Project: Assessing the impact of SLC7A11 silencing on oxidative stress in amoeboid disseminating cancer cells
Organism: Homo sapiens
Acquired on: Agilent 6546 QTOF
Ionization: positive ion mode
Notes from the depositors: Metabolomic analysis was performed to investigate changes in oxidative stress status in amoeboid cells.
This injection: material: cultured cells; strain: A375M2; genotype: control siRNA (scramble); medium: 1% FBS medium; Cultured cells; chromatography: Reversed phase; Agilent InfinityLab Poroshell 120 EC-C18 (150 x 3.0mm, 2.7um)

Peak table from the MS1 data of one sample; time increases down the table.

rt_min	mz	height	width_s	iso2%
10.46	1141.642	1.0e4	9	-
10.46	1065.662	9.0e3	11	-
10.46	1141.786	8.6e3	8	-
10.46	1065.540	8.3e3	7	-
10.46	999.065	8.1e3	11	-
10.46	1141.436	7.3e3	6	-
10.46	1154.211	6.8e3	6	-
10.46	1077.202	6.5e3	6	-
10.46	999.191	6.1e3	12	-
10.46	410.817	5.8e3	85	-
10.46	999.247	5.7e3	9	-
10.47	1141.714	1.2e4	8	-
10.47	1074.201	9.7e3	9	-
10.47	1073.797	8.3e3	5	-
10.47	1007.132	7.4e3	11	-
10.47	947.831	7.0e3	7	-
10.47	1163.215	6.7e3	15	-
10.47	1067.253	6.1e3	9	-
10.47	1067.267	6.0e3	8	-
10.47	1077.401	6.0e3	6	-
10.47	1067.064	5.9e3	8	-
10.47	1229.463	5.6e3	6	-
10.47	1065.878	5.4e3	15	-
10.49	1150.435	9.8e3	8	-
10.49	1006.877	9.2e3	10	-
10.49	1006.943	9.0e3	13	-
10.49	1006.691	8.9e3	14	-
10.49	1150.641	8.5e3	12	-
10.49	1065.797	8.5e3	12	-
10.49	1073.803	8.4e3	13	-
10.49	1150.501	7.4e3	13	-
10.49	1085.739	6.8e3	13	-
10.49	1065.675	6.7e3	10	-
10.49	1006.753	6.4e3	18	-
10.49	999.313	6.3e3	11	-
10.49	1141.357	6.3e3	8	-
10.49	854.160	6.2e3	7	-
10.49	1085.603	6.0e3	15	-
10.49	1077.321	5.6e3	12	-
10.49	854.010	5.6e3	8	-
